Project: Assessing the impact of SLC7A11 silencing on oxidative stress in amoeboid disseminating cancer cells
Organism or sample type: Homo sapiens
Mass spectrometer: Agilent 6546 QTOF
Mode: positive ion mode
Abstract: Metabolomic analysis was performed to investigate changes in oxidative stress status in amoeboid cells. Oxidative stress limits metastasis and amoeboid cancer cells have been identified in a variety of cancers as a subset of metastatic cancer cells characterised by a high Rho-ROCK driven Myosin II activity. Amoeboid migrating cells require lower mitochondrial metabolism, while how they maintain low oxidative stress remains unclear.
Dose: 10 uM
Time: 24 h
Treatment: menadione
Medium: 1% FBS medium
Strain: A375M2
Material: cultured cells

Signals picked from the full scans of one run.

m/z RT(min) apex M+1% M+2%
668.019 3.45 5.7e3 30 -
630.067 3.47 2.7e4 23 -
674.031 3.47 1.9e4 29 7
474.033 3.47 1.0e4 - -
793.987 3.47 8.8e3 20 -
370.048 3.47 7.5e3 - -
108.043 3.47 6.4e3 - -
129.138 3.49 1.6e4 - -
112.111 3.49 1.5e4 - -
1054.339 3.49 6.3e3 48 -
144.047 3.50 3.3e4 - -
142.947 3.50 1.0e4 - -
136.930 3.50 7.3e3 - -
365.103 3.50 6.9e3 22 -
118.920 3.50 6.9e3 - -
113.028 3.52 7.7e3 - -
129.065 3.52 6.4e3 - -
550.917 3.52 6.2e3 - -
693.903 3.52 5.9e3 - -
252.143 3.52 5.9e3 - -
892.286 3.52 5.9e3 37 -
715.881 3.52 5.6e3 - -
595.927 3.54 1.8e4 - -
528.936 3.54 1.2e4 17 -
589.917 3.54 1.2e4 - -
506.954 3.54 1.0e4 - -
302.879 3.54 8.5e3 - -
567.932 3.55 1.8e4 17 -
394.927 3.55 1.0e4 - -
805.456 3.55 7.2e3 65 -
1035.927 3.55 6.3e3 - -
1096.899 3.55 5.3e3 - -
1124.901 3.55 5.2e3 - -
1178.905 3.55 5.2e3 - -
545.950 3.57 2.5e4 16 13
1080.937 3.57 2.2e4 33 -
1014.991 3.57 2.1e4 29 12
280.897 3.57 1.8e4 - -
376.918 3.57 1.5e4 - -
639.069 3.57 1.4e4 - -
410.024 3.57 1.2e4 - -
661.050 3.57 1.1e4 - -
1102.918 3.57 1.0e4 31 -
1052.943 3.57 9.6e3 30 -
1074.924 3.57 9.4e3 26 -
683.032 3.57 7.0e3 - -
1096.911 3.57 6.1e3 26 27
813.442 3.57 5.6e3 - -
200.931 3.59 1.0e4 - -
115.049 3.59 7.6e3 - -
263.145 3.59 6.7e3 - -
416.910 3.59 6.6e3 - -
705.015 3.59 5.4e3 - -
146.117 3.60 3.0e4 - -
335.092 3.60 1.5e4 15 -
357.247 3.60 7.9e3 - -
568.181 3.60 7.8e3 27 -
730.232 3.60 6.4e3 - -
122.078 3.60 5.8e3 - -
957.006 3.60 5.7e3 - -
116.070 3.60 5.2e3 - -
450.015 3.62 2.7e4 15 -
346.039 3.62 2.6e4 - -
100.111 3.62 2.0e4 - -
369.247 3.62 2.0e4 22 -
524.054 3.62 1.4e4 - -
324.058 3.62 1.3e4 - -
119.034 3.62 1.3e4 - -
1193.082 3.62 9.0e3 - -
444.029 3.62 7.3e3 - -
778.205 3.62 7.0e3 - -
1171.104 3.62 6.9e3 - -
330.058 3.62 6.7e3 - -
466.011 3.62 6.3e3 - -
1215.065 3.62 6.2e3 - -
141.065 3.62 6.1e3 - -
150.077 3.62 5.7e3 - -
102.054 3.62 5.6e3 - -
281.123 3.64 2.8e4 - -
523.995 3.64 2.3e4 16 -
152.056 3.64 2.2e4 - -
160.132 3.64 2.2e4 - -
708.076 3.64 1.8e4 27 -
110.059 3.64 1.5e4 - -
155.117 3.64 1.5e4 - -
343.232 3.64 1.3e4 29 -
471.997 3.64 1.0e4 - -
130.085 3.64 9.7e3 - -
100.075 3.64 9.3e3 - -
371.227 3.64 8.2e3 - -
405.206 3.64 7.4e3 - -
368.021 3.64 7.1e3 - -
169.132 3.64 7.1e3 - -
465.981 3.64 6.9e3 - -
702.067 3.64 6.3e3 - -
361.180 3.64 6.2e3 - -
211.143 3.64 5.6e3 - -
685.279 3.64 5.3e3 39 -
286.174 3.64 5.1e3 - -
200.147 3.64 5.1e3 - -
586.029 3.65 3.3e4 20 -
126.054 3.65 2.1e4 - -
235.117 3.65 1.9e4 - -
293.193 3.65 8.0e3 - -
806.049 3.65 6.4e3 - -
428.284 3.65 5.7e3 - -
214.154 3.67 3.1e4 12 -
252.169 3.67 2.8e4 15 -
115.122 3.67 1.8e4 - -
589.939 3.67 1.7e4 19 -
266.185 3.67 8.3e3 - -
494.294 3.67 7.1e3 34 -
158.116 3.67 7.0e3 - -
110.096 3.67 6.4e3 - -
122.059 3.67 6.0e3 - -
226.153 3.67 5.4e3 - -
141.138 3.67 5.1e3 - -
294.140 3.69 1.4e4 16 -
150.054 3.69 1.4e4 - -
583.924 3.69 1.1e4 - -
123.116 3.69 7.0e3 - -
611.919 3.69 6.1e3 - -
605.908 3.69 5.9e3 - -
272.170 3.69 5.4e3 - -
316.122 3.70 1.4e4 25 -
273.162 3.70 8.2e3 - -
181.096 3.70 7.0e3 - -
255.132 3.70 6.3e3 - -
298.095 3.70 6.0e3 28 -
561.942 3.72 9.9e3 23 -
229.153 3.72 9.8e3 - -
330.200 3.72 8.6e3 17 -
142.947 3.72 6.4e3 - -
249.083 3.72 6.4e3 - -
164.929 3.74 2.1e4 - -
339.200 3.74 1.4e4 20 -
248.148 3.75 6.8e3 - -
241.153 3.77 1.9e4 - -
214.943 3.77 1.5e4 - -
162.973 3.77 1.4e4 - -
170.080 3.79 2.2e4 11 -
106.064 3.79 1.6e4 12 -
200.973 3.79 1.6e4 - -
123.067 3.79 8.4e3 - -
178.991 3.79 6.9e3 - -
103.005 3.79 6.6e3 - -
292.931 3.79 5.2e3 - -
154.941 3.80 1.3e4 - -
121.943 3.80 1.1e4 - -
230.957 3.80 6.4e3 - -
136.966 3.87 2.3e4 - -
136.930 3.89 3.0e4 - -
138.963 3.89 1.2e4 16 -
212.973 3.89 1.1e4 - -
203.051 3.89 8.0e3 - -
198.966 3.89 5.7e3 - -
216.977 3.90 1.1e4 18 24
214.980 3.92 2.4e4 - -
123.940 3.92 5.4e3 - -
120.953 3.95 5.4e3 - -
102.942 3.99 5.5e3 - -
583.923 4.04 5.1e3 - -
454.319 4.09 6.4e3 - -
126.127 4.09 5.6e3 - -
254.185 4.12 1.8e4 - -
203.222 4.12 1.2e4 17 -
162.049 4.15 1.2e4 13 -
272.214 4.15 6.3e3 - -
236.899 4.19 9.0e3 - -
102.925 4.19 5.4e3 - -
156.032 4.20 6.4e3 - -
242.915 4.22 7.2e3 - -
182.963 4.24 1.3e4 - -
218.938 4.24 1.2e4 - -
132.076 4.24 9.7e3 - -
128.985 4.24 9.4e3 - -
113.008 4.24 5.3e3 - -
258.108 4.25 1.5e4 - -
313.221 4.25 1.1e4 34 -
138.973 4.25 7.5e3 - -
314.938 4.25 7.2e3 - -
160.981 4.25 6.6e3 - -
294.141 4.25 5.5e3 - -
134.978 4.27 1.9e4 - -
314.206 4.27 1.4e4 25 -
292.956 4.27 1.2e4 - -
176.946 4.27 1.2e4 - -
242.000 4.27 1.2e4 - -
139.023 4.27 1.0e4 - -
132.956 4.27 8.5e3 - -
173.011 4.27 7.5e3 - -
100.990 4.27 7.0e3 - -
116.967 4.27 6.9e3 - -
352.908 4.27 6.0e3 - -
220.018 4.29 2.7e4 - -
232.978 4.29 2.5e4 - -
170.011 4.29 1.9e4 - -
188.988 4.29 1.5e4 - -
102.091 4.29 1.4e4 - -
192.997 4.29 1.4e4 - -
389.048 4.29 1.2e4 - -
330.927 4.29 9.8e3 - -
351.993 4.29 9.5e3 31 -
109.991 4.29 9.0e3 - -
304.014 4.29 8.2e3 - -
214.010 4.29 8.2e3 - -
167.018 4.29 7.8e3 - -
214.001 4.29 7.7e3 - -
389.964 4.29 7.4e3 - -
211.007 4.29 6.8e3 - -
154.033 4.29 6.4e3 - -
252.142 4.29 5.4e3 - -
118.085 4.30 3.3e4 - -
396.258 4.30 2.5e4 26 -
406.027 4.30 2.0e4 - -
241.078 4.30 1.3e4 - -
105.000 4.30 1.1e4 - -
428.009 4.30 1.0e4 34 -
281.123 4.30 9.9e3 - -
343.232 4.30 9.4e3 - -
134.044 4.30 8.9e3 - -
254.997 4.30 8.7e3 - -
379.056 4.30 8.0e3 - -
258.978 4.30 7.1e3 - -
434.027 4.30 6.8e3 - -
145.048 4.30 6.8e3 - -
255.132 4.30 6.7e3 - -
226.153 4.30 6.6e3 - -
100.010 4.30 6.3e3 - -
390.050 4.30 5.6e3 - -
235.117 4.30 5.5e3 - -
269.109 4.30 5.3e3 - -
385.072 4.32 2.8e4 18 -
464.061 4.32 1.5e4 - -
444.988 4.32 1.0e4 - -
230.980 4.32 1.0e4 - -
248.030 4.32 1.0e4 - -
195.002 4.32 8.0e3 - -
144.101 4.32 7.3e3 - -
451.005 4.32 7.1e3 - -
230.989 4.32 7.0e3 - -
368.971 4.32 7.0e3 - -
122.059 4.32 5.8e3 - -
229.153 4.32 5.7e3 - -
330.201 4.32 5.7e3 - -
423.005 4.34 2.2e4 - -
405.025 4.34 1.5e4 - -
503.023 4.34 1.4e4 - -
509.039 4.34 1.3e4 20 -
406.943 4.34 1.1e4 - -
214.154 4.34 1.1e4 - -
407.030 4.34 1.0e4 - -
241.153 4.34 1.0e4 - -
111.007 4.34 9.2e3 - -
635.131 4.34 8.6e3 - -
629.118 4.34 7.9e3 - -
124.990 4.34 7.8e3 - -
313.062 4.34 6.1e3 - -
571.081 4.34 5.9e3 - -
613.147 4.34 5.4e3 - -
657.115 4.34 5.1e3 - -
465.063 4.35 1.4e4 35 -
123.067 4.35 9.3e3 - -
424.100 4.35 8.8e3 22 -
731.100 4.35 8.2e3 - -
105.044 4.35 6.5e3 - -
139.002 4.35 6.3e3 - -
115.122 4.35 5.5e3 - -
107.072 4.35 5.5e3 - -
525.006 4.35 5.4e3 - -
561.057 4.37 2.4e4 21 13
106.064 4.37 2.2e4 - -
773.170 4.37 2.1e4 30 24
524.188 4.37 1.6e4 35 -
183.111 4.37 1.4e4 - -
209.058 4.37 1.3e4 - -
283.138 4.37 9.6e3 - -
110.070 4.37 9.0e3 - -
811.113 4.37 8.5e3 36 37
233.057 4.37 7.1e3 - -
817.132 4.37 7.1e3 48 -
339.201 4.37 6.9e3 - -
237.133 4.37 6.6e3 - -
774.165 4.37 6.3e3 - -
567.074 4.39 2.9e4 29 14
241.117 4.39 2.5e4 15 -
545.091 4.39 1.9e4 27 -
501.129 4.39 1.7e4 24 -
789.136 4.39 1.6e4 35 25
311.005 4.39 1.5e4 - -
795.152 4.39 1.4e4 36 18
130.097 4.39 1.4e4 - -
138.065 4.39 1.3e4 - -
275.035 4.39 1.2e4 - -
225.017 4.39 1.1e4 - -
827.083 4.39 8.6e3 34 -
715.038 4.39 8.5e3 36 -
186.020 4.39 8.1e3 - -
839.116 4.39 7.6e3 43 -
525.098 4.39 7.3e3 - -
833.104 4.39 6.9e3 - -
790.132 4.39 6.1e3 64 -
449.013 4.39 5.9e3 - -
470.992 4.39 5.1e3 - -
304.987 4.40 1.7e4 22 16
274.039 4.40 1.5e4 - -
450.989 4.40 9.8e3 - -
178.016 4.40 8.5e3 - -
283.138 4.40 8.3e3 - -
833.098 4.40 7.7e3 - -
293.008 4.40 7.4e3 - -
508.941 4.40 6.3e3 - -
492.976 4.40 5.6e3 - -
737.015 4.42 6.2e3 36 -
357.001 4.44 7.0e3 - -
502.925 4.45 1.1e4 21 -
291.020 4.45 5.9e3 - -
297.035 4.47 9.6e3 - -
451.147 4.47 9.5e3 30 -
101.070 4.47 6.8e3 - -
140.001 4.49 1.7e4 - -
402.079 4.49 1.4e4 31 22
486.958 4.49 1.4e4 22 -
297.028 4.49 1.1e4 - -
214.001 4.49 9.2e3 - -
449.002 4.49 9.0e3 - -
198.023 4.49 5.7e3 - -
668.117 4.49 5.3e3 - -
167.996 4.50 2.0e4 - -
121.990 4.50 1.8e4 - -
215.101 4.50 1.0e4 - -
174.012 4.50 9.6e3 - -
257.055 4.50 8.3e3 - -
752.984 4.50 5.9e3 - -
440.037 4.50 5.9e3 40 -
152.018 4.50 5.2e3 - -
390.056 4.50 5.1e3 - -
511.075 4.52 1.0e4 21 -
739.153 4.52 7.7e3 33 -
368.074 4.54 1.2e4 28 -
343.958 4.54 1.2e4 - -
100.038 4.54 1.2e4 - -
473.116 4.54 7.6e3 42 31
517.092 4.54 6.7e3 26 -
365.940 4.54 5.6e3 - -
381.906 4.55 5.1e3 - -
237.083 4.57 1.6e4 12 -
127.086 4.57 1.3e4 - -
173.091 4.57 9.8e3 - -
156.092 4.57 8.8e3 - -
227.032 4.57 8.7e3 - -
172.115 4.57 7.1e3 - -
269.060 4.57 6.3e3 25 -
253.074 4.57 6.2e3 - -
415.998 4.57 5.6e3 - -
439.111 4.59 1.8e4 26 -
280.090 4.59 1.0e4 - -
245.060 4.59 7.4e3 - -
461.093 4.60 6.9e3 - -
213.068 4.60 6.0e3 - -
401.007 4.60 5.9e3 - -
171.120 4.60 5.5e3 - -
239.041 4.62 9.9e3 - -
114.073 4.62 8.9e3 - -
127.050 4.62 8.2e3 - -
322.147 4.62 5.7e3 - -
436.976 4.64 1.7e4 18 -
452.942 4.64 1.5e4 17 -
458.959 4.64 8.5e3 - -
399.018 4.64 7.3e3 27 -
166.046 4.64 5.5e3 - -
100.075 4.64 5.4e3 - -
129.138 4.67 2.2e4 13 -
307.019 4.67 5.2e3 - -
203.222 4.69 9.9e3 - -
129.101 4.70 1.9e4 16 -
112.111 4.70 1.6e4 - -
143.081 4.70 1.1e4 - -
143.117 4.70 6.4e3 - -
153.101 4.72 7.5e3 - -
302.890 4.72 6.8e3 - -
258.880 4.77 1.1e4 - -
264.897 4.82 5.8e3 - -
298.868 4.92 1.5e4 - -
230.889 4.97 1.0e4 - -
456.825 5.00 9.5e3 - -
259.073 5.05 5.9e3 - -
282.891 5.05 5.6e3 - -
418.867 5.10 5.4e3 - -
626.775 5.14 5.6e3 - -
450.809 5.15 8.5e3 - -
396.896 5.17 6.3e3 - -
117.930 5.19 1.1e4 - -
236.909 5.19 5.6e3 - -
212.052 5.20 8.9e3 - -
535.984 5.22 7.4e3 - -
200.937 5.22 5.7e3 - -
186.094 5.27 2.2e4 - -
566.842 5.30 1.3e4 - -
445.006 5.30 1.2e4 - -
